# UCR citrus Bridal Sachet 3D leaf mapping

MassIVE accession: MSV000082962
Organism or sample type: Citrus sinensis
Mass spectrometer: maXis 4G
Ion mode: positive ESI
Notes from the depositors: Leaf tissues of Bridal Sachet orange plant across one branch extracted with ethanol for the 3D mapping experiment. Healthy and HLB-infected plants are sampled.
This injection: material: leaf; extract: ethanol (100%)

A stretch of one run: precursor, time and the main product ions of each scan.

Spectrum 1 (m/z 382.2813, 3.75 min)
```
115.073|1000
117.089|650
136.046|63
147.101|96
153.051|144
155.103|84
173.015|59
173.112|341
175.131|222
176.140|56
177.048|94
191.127|59
202.107|82
226.064|59
231.160|121
233.180|211
234.174|84
239.020|52
249.166|56
253.206|69
259.092|65
265.216|54
289.189|88
313.254|56
315.081|75
321.095|71
322.139|63
347.244|276
349.235|88
365.124|71
365.255|232
366.243|52
367.047|54
367.262|130
368.281|69
382.279|408
```

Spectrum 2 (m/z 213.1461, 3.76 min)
```
113.053|49
150.067|79
195.125|109
213.147|1000
```

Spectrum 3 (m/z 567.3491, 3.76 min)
```
86.027|76
95.072|70
105.067|79
121.101|90
122.103|86
123.077|90
127.036|146
135.112|86
147.115|144
149.097|70
169.098|122
169.137|88
176.063|108
185.093|72
202.185|68
207.135|77
217.156|77
224.107|162
232.078|86
239.135|72
242.114|300
249.057|117
265.252|110
283.261|94
293.139|99
318.097|203
327.200|128
328.209|119
341.178|70
355.193|225
355.262|97
454.266|149
539.368|76
559.169|88
565.323|99
567.351|1000
```

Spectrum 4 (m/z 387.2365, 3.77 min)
```
117.090|11
143.108|7
177.055|5
208.140|5
269.135|16
275.194|7
294.216|7
338.216|6
349.244|9
367.240|10
368.077|11
377.077|5
385.224|8
385.254|5
387.236|1000
```

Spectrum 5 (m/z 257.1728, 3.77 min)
```
97.055|27
121.099|21
165.081|20
175.052|41
183.065|25
185.101|32
202.106|25
205.154|35
219.054|37
221.158|52
225.765|27
226.116|35
228.091|42
229.079|32
255.063|51
255.159|24
257.172|1000
```

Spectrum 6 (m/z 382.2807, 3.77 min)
```
99.073|188
101.055|103
101.092|100
105.031|172
115.072|793
117.089|1000
131.068|126
133.103|96
151.073|92
153.051|100
153.121|92
161.114|103
173.118|295
174.118|107
175.136|460
176.998|103
229.160|111
231.159|689
233.174|287
265.168|107
274.061|100
275.141|100
275.219|96
289.204|249
297.200|103
309.224|103
328.104|103
338.102|100
345.161|107
347.203|130
347.237|184
351.194|123
360.670|176
365.256|291
367.253|103
382.282|494
```

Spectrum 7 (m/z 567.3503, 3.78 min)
```
109.100|149
127.036|149
127.073|92
133.098|141
137.057|190
149.095|101
159.160|98
167.103|132
179.111|103
189.122|187
207.069|184
219.168|92
225.108|227
226.216|95
227.199|92
233.112|141
239.128|394
242.113|299
247.223|101
248.248|92
283.264|92
295.157|103
297.163|101
311.138|164
316.166|101
317.154|109
327.217|158
355.198|112
356.207|109
414.129|126
440.291|121
444.186|124
513.297|95
564.342|95
565.169|155
567.351|1000
```

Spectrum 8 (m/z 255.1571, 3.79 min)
```
146.048|37
150.103|82
154.123|27
169.095|45
177.127|37
179.023|64
185.145|29
192.147|39
209.117|74
213.148|62
221.151|74
236.026|47
253.036|39
255.157|1000
```

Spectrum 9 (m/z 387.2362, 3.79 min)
```
117.087|14
124.078|17
125.057|11
127.110|15
152.994|23
162.024|11
173.089|12
173.128|13
175.037|14
181.044|16
181.099|20
193.046|12
195.067|17
219.134|17
221.105|16
227.094|15
243.107|17
247.085|17
263.058|12
263.148|15
275.201|14
277.095|15
288.098|15
289.090|17
298.125|12
314.103|19
315.087|12
341.156|20
343.169|14
349.239|14
368.074|23
373.115|14
377.082|42
385.149|14
385.212|23
387.238|1000
```

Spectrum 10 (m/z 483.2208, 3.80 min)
```
75.037|46
106.031|39
121.097|112
127.025|47
145.061|46
149.094|141
150.132|37
159.031|35
167.105|53
173.124|47
175.148|39
177.112|35
183.067|47
210.100|36
217.193|48
219.179|39
225.225|48
235.169|83
237.179|37
249.119|41
251.102|38
256.022|35
271.131|33
283.152|36
283.179|74
307.085|33
311.150|167
325.181|33
368.289|35
391.822|33
399.169|33
403.134|36
410.118|33
444.144|62
481.199|49
483.218|1000
```

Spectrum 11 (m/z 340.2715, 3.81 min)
```
79.048|51
81.067|42
100.058|33
117.087|483
129.096|38
130.090|47
131.103|58
141.072|54
147.100|54
149.117|49
150.136|22
155.081|33
157.051|33
161.114|49
169.065|49
172.053|36
175.131|436
176.131|42
177.054|45
207.154|176
209.102|38
233.176|105
233.206|45
251.186|45
265.205|76
303.230|45
317.136|36
319.105|56
323.125|22
323.243|1000
324.247|232
326.147|25
338.109|33
340.269|42
```

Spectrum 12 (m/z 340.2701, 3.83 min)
```
91.070|39
100.074|53
101.062|58
117.087|1000
118.086|31
119.083|39
129.091|36
135.072|34
135.099|38
137.061|43
159.140|41
175.090|24
175.130|382
207.162|34
209.166|31
217.145|53
233.163|44
244.999|29
265.192|38
271.117|26
277.092|31
279.100|51
301.115|39
304.342|27
320.294|27
321.288|22
323.245|493
324.123|38
324.245|116
340.270|32
```

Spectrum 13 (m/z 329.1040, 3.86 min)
```
81.063|24
91.049|20
109.098|18
130.080|30
133.084|22
135.029|18
136.013|27
138.997|23
150.093|19
153.007|34
157.088|31
161.012|22
182.020|39
183.043|18
193.071|19
199.013|30
238.124|33
256.036|19
268.079|106
268.118|22
269.087|23
270.059|22
271.011|45
271.061|150
289.100|31
296.067|18
299.054|208
300.054|21
308.155|21
310.100|27
313.896|27
314.080|369
315.083|69
316.088|27
327.179|22
329.104|1000
```

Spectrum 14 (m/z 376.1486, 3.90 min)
```
123.065|17
130.063|145
130.088|21
131.066|23
140.101|15
149.098|18
153.052|16
219.031|21
220.258|16
228.065|21
229.144|17
240.093|19
245.093|18
262.103|18
283.062|16
286.112|16
293.047|15
298.119|20
307.100|15
312.125|22
323.110|17
326.127|22
327.129|21
332.191|15
343.149|18
358.286|15
361.703|21
362.152|27
367.686|18
369.175|21
374.161|32
376.149|1000
```

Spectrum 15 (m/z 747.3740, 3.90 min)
```
105.069|88
127.032|60
207.065|87
208.076|84
368.674|66
374.668|172
375.174|64
382.660|111
383.679|1000
384.179|585
384.682|135
389.219|73
441.246|63
466.209|84
496.216|117
496.250|64
502.224|73
579.290|61
591.293|148
609.298|249
610.303|67
635.315|64
639.237|57
692.377|72
704.373|160
720.377|61
721.359|72
722.387|347
723.378|87
728.407|157
732.374|213
733.378|153
743.437|87
744.441|112
745.841|85
747.379|440
```

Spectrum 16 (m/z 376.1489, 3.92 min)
```
130.036|29
130.062|141
131.010|17
131.054|20
147.102|21
169.108|21
170.064|35
171.070|37
185.078|23
196.042|17
207.042|16
229.023|20
243.069|19
260.071|16
262.099|24
263.100|17
271.122|22
272.156|18
273.059|25
284.064|16
289.079|18
304.245|17
306.131|17
313.069|19
322.118|22
327.073|20
340.095|16
360.086|17
362.156|19
365.104|23
374.162|26
374.194|28
376.149|1000
```

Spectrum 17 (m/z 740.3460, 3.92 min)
```
89.061|96
109.099|107
123.043|86
130.061|330
145.024|148
147.082|101
173.126|125
175.142|187
177.054|234
177.125|114
179.096|88
249.051|91
253.177|143
271.238|91
277.099|86
311.115|107
376.149|517
376.655|99
378.137|91
383.674|351
384.171|99
384.688|130
389.156|109
428.133|91
430.195|127
518.208|114
522.238|117
608.137|94
637.286|203
638.299|143
708.346|109
709.319|177
736.324|998
737.331|1000
738.323|174
738.491|132
```

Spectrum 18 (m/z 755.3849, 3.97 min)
```
121.061|21
137.097|47
141.091|23
149.135|23
165.090|1000
166.093|148
177.049|41
205.128|38
209.114|22
221.084|21
269.179|39
329.158|22
337.239|68
338.232|26
345.060|50
346.062|68
348.075|23
356.253|26
425.305|21
443.135|34
443.318|35
444.139|65
444.331|35
471.309|72
472.310|25
489.320|331
490.328|94
491.328|35
507.330|104
508.337|60
701.355|23
```

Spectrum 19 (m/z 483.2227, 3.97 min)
```
98.034|77
103.075|57
112.069|71
127.035|61
135.087|75
145.045|114
147.123|68
157.085|96
159.075|59
159.112|61
173.138|87
175.152|59
181.079|64
182.094|57
191.163|61
211.069|77
215.151|93
235.045|77
242.036|59
242.149|68
243.052|57
251.068|66
279.207|68
292.134|57
302.149|71
308.109|59
311.143|71
316.057|66
323.142|57
337.107|82
356.068|64
376.155|112
400.191|68
417.161|59
481.195|61
483.223|1000
```

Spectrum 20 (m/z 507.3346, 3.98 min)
```
110.032|120
119.083|88
127.109|88
128.039|104
135.114|88
137.131|124
153.124|104
157.102|132
165.090|1000
166.085|104
179.104|96
203.196|152
214.039|84
216.069|84
219.160|92
224.122|100
226.091|96
239.198|112
241.116|124
241.169|132
244.198|96
251.063|260
261.237|140
281.275|96
319.147|152
325.121|136
327.192|116
364.181|128
441.187|104
454.294|88
475.323|104
478.368|96
489.272|88
490.559|88
492.308|132
505.297|128
```

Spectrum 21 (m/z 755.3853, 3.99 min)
```
85.021|33
105.015|31
133.089|29
137.090|48
145.049|44
165.089|1000
166.092|89
178.090|34
232.051|33
233.132|31
238.185|26
241.213|29
269.177|74
317.061|60
337.236|160
338.244|65
345.029|37
345.063|125
346.068|195
347.067|70
349.236|37
385.117|39
436.246|25
443.133|200
443.320|52
444.137|154
444.337|25
445.139|58
471.314|30
489.320|433
490.325|141
507.331|272
508.332|88
697.319|27
719.405|26
753.369|29
```

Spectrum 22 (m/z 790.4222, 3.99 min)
```
95.083|111
105.068|122
125.099|125
127.030|108
137.059|105
145.026|99
145.055|117
165.090|1000
177.049|163
194.168|99
197.044|99
205.054|96
229.087|99
237.076|134
277.149|117
303.138|102
323.151|122
329.284|114
337.241|175
489.330|499
490.326|257
491.323|137
507.332|571
508.330|245
509.353|102
547.326|114
563.324|120
592.257|99
699.792|102
715.358|122
737.377|105
786.363|99
787.305|108
787.374|166
787.472|105
788.434|122
```

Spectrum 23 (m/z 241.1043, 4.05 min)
```
121.098|60
132.085|45
148.037|52
148.118|86
155.136|97
194.117|101
195.122|67
232.075|108
241.102|1000
```

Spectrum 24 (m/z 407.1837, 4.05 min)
```
81.046|126
81.064|194
89.056|150
95.079|95
105.066|83
147.115|75
148.078|123
149.137|67
159.108|67
161.095|79
171.115|67
177.049|150
181.116|119
189.056|103
189.124|150
196.018|103
201.051|87
245.004|87
255.008|83
263.069|107
263.153|87
270.076|103
281.171|1000
282.183|75
284.181|67
287.037|79
287.122|79
288.149|83
293.065|91
296.109|111
319.001|83
349.129|91
353.118|130
369.216|75
375.189|87
397.988|71
```

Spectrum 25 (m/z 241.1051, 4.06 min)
```
99.042|74
107.083|125
154.074|101
181.084|65
193.037|48
195.133|39
196.139|83
215.113|54
220.028|101
222.141|86
223.170|92
241.105|1000
```

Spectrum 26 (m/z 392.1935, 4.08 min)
```
87.036|25
99.041|1000
100.045|105
101.043|30
107.086|41
108.088|23
131.077|28
149.022|29
155.079|46
168.014|35
169.165|22
171.064|171
191.069|30
202.108|27
209.073|26
219.140|39
228.072|22
231.011|27
231.137|33
235.166|34
236.057|28
242.159|22
259.139|29
267.004|40
280.024|28
293.057|25
299.068|27
300.012|23
346.112|30
349.225|26
356.155|32
363.104|27
375.172|71
379.175|25
385.179|35
392.188|149
```

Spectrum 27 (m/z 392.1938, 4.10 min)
```
99.040|1000
100.881|41
121.015|28
127.037|68
133.058|70
141.079|44
143.066|65
169.078|28
171.064|113
172.040|61
190.995|26
214.092|39
229.045|28
229.142|37
231.048|41
231.125|57
235.173|48
247.141|52
251.152|76
270.107|68
293.119|65
294.111|41
341.142|54
351.097|54
354.185|46
355.184|52
367.132|85
373.045|41
374.175|46
375.138|44
389.122|28
390.128|35
390.258|65
392.192|192
```

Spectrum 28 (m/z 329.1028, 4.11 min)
```
89.055|18
109.104|12
147.078|14
149.063|15
166.071|16
170.070|15
178.022|15
198.042|14
199.040|13
200.046|13
235.051|12
237.148|12
240.079|22
245.131|14
267.063|19
267.152|19
268.065|37
271.058|34
273.046|15
283.062|29
285.076|38
291.058|13
295.062|37
296.068|23
299.055|184
300.076|33
305.021|20
311.142|20
313.079|35
314.076|35
315.062|13
316.062|30
316.093|16
323.727|15
327.180|32
329.104|1000
```

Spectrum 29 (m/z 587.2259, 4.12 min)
```
105.068|37
109.027|28
117.069|150
127.036|63
131.085|51
141.067|37
159.029|35
159.116|1000
160.121|155
171.083|25
177.128|297
178.133|78
183.102|25
183.122|39
185.087|37
199.108|46
201.126|70
240.144|24
250.134|36
267.099|24
267.142|87
285.145|87
286.162|27
311.158|27
321.251|30
338.086|24
339.171|88
371.149|196
372.160|67
389.162|200
390.160|57
396.151|24
407.176|129
585.281|41
585.325|32
587.222|25
```

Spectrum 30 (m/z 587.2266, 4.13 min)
```
91.049|35
105.069|35
109.021|37
115.051|47
117.067|302
127.038|67
131.083|43
147.114|54
155.084|43
159.115|1000
160.120|146
169.098|54
171.114|59
172.097|36
172.123|56
177.126|407
178.137|79
183.117|114
189.127|41
199.113|41
201.127|86
202.128|90
211.106|35
217.176|43
237.126|40
249.126|80
267.138|209
268.145|103
285.146|50
305.134|40
339.178|245
371.153|358
389.160|460
390.166|81
391.175|62
407.171|181
```

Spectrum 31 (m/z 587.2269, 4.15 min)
```
115.051|48
117.067|220
131.081|55
133.100|55
145.051|123
149.093|56
151.098|52
157.096|60
159.116|1000
160.119|191
177.128|483
178.129|56
179.036|51
179.132|59
183.113|111
201.125|108
209.131|61
213.116|51
227.071|61
267.154|51
285.159|64
303.252|156
305.146|83
321.212|65
321.268|109
339.166|166
340.178|93
371.148|161
389.161|390
390.166|119
407.170|192
491.266|53
547.265|57
547.308|103
584.273|57
585.286|65
```

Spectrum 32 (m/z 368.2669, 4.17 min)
```
81.064|43
87.077|58
101.056|1000
117.022|124
126.095|81
129.066|49
171.093|58
173.118|63
198.155|52
207.063|75
217.144|121
217.168|40
218.146|84
235.153|69
237.038|61
243.093|66
246.008|84
250.144|43
255.031|49
259.086|49
269.100|69
269.193|55
277.210|55
278.058|58
293.054|55
295.101|66
306.110|104
312.074|95
312.278|55
313.217|49
325.132|46
331.257|46
350.271|61
351.242|395
352.249|115
353.133|81
```

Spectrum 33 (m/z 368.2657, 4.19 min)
```
99.076|48
100.878|32
101.056|1000
135.111|31
137.091|66
138.096|34
158.990|70
159.102|41
160.990|31
175.036|50
175.136|138
184.059|50
191.024|38
194.109|39
197.013|39
217.143|81
227.118|38
229.141|72
230.144|31
233.192|27
263.211|63
274.112|59
276.197|22
284.078|34
287.115|32
292.229|47
323.142|43
351.240|140
352.249|41
355.174|54
```

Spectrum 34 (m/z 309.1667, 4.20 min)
```
93.069|51
95.083|71
101.056|74
107.082|86
115.072|86
121.099|86
125.089|62
133.088|36
141.086|74
145.046|62
147.080|65
155.101|51
161.132|68
165.123|48
173.012|68
173.120|65
185.100|83
190.133|45
194.039|65
198.123|92
203.109|48
207.036|39
207.141|57
229.094|48
247.204|155
249.064|104
275.204|95
276.230|149
276.314|36
290.204|48
291.216|71
309.167|1000
```

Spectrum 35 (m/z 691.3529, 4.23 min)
```
103.061|87
113.096|101
121.098|92
149.130|247
159.114|73
164.106|73
177.126|105
195.138|133
269.176|1000
270.156|73
270.181|199
271.129|78
275.100|80
276.180|98
285.168|73
349.224|89
351.249|153
367.259|124
368.257|101
377.217|94
391.240|108
396.184|85
407.369|73
413.222|194
431.224|174
447.301|73
494.290|98
512.305|92
575.181|103
575.249|85
605.293|85
632.315|85
671.262|71
673.322|112
681.917|82
688.363|73
```

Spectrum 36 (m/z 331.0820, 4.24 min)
```
136.080|26
145.949|30
149.057|53
168.004|119
168.096|26
169.011|21
174.966|46
175.082|29
197.116|24
199.047|29
204.109|22
225.149|30
237.038|20
241.200|26
245.041|53
246.040|20
263.998|27
273.037|21
274.043|53
296.128|21
298.058|21
299.056|21
301.033|114
302.061|22
311.147|29
311.232|26
313.066|24
313.183|28
314.110|26
315.152|31
315.991|32
316.019|33
316.058|875
317.020|22
329.196|173
331.084|1000
```

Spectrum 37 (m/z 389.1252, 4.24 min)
```
178.051|51
178.115|46
202.105|46
205.134|43
207.100|41
208.080|51
209.093|51
212.042|46
226.078|41
238.141|60
251.070|39
264.200|46
266.089|50
267.118|48
270.093|51
273.072|46
288.061|45
297.165|65
300.099|58
321.092|62
325.073|60
328.098|62
331.081|127
344.110|46
345.103|45
356.082|81
359.063|81
359.080|77
373.098|67
374.102|173
381.654|55
387.172|41
387.204|65
387.236|98
387.272|51
389.125|1000
```

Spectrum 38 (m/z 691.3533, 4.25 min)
```
125.056|152
133.099|174
144.084|147
145.030|152
161.198|147
163.107|174
174.050|156
175.058|170
177.053|170
199.144|147
226.172|192
229.098|219
229.144|335
230.147|214
243.159|147
247.159|455
269.174|1000
270.178|165
273.099|147
285.168|348
325.212|156
349.237|339
350.240|152
356.160|183
367.252|245
383.274|152
391.107|214
436.167|281
489.298|161
495.290|174
495.312|165
509.171|165
531.225|237
543.164|152
689.274|241
689.319|156
```

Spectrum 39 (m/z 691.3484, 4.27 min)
```
81.065|35
117.067|39
127.040|56
131.082|37
133.087|44
145.049|42
159.120|44
168.093|36
173.046|41
177.127|110
195.128|40
217.132|55
257.189|54
269.175|1000
270.179|197
271.187|60
272.183|38
273.148|68
275.198|63
285.103|37
323.259|42
334.198|35
349.237|192
367.267|77
413.215|130
414.217|40
431.226|53
432.238|38
511.294|218
512.310|51
575.273|45
576.267|36
673.351|86
689.316|59
689.355|39
691.342|49
```

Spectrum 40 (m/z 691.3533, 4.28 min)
```
105.070|29
127.036|39
149.129|39
159.113|56
163.058|28
173.047|42
177.127|62
229.145|45
231.064|30
251.173|46
269.174|1000
270.179|256
271.179|27
275.206|65
276.202|30
349.235|108
350.240|45
367.243|31
385.266|27
395.216|44
413.215|112
414.230|34
431.230|91
433.227|27
490.280|25
493.252|30
511.290|238
511.347|34
512.293|74
529.310|40
531.195|25
575.278|45
673.337|83
674.339|51
689.350|26
691.348|37
```
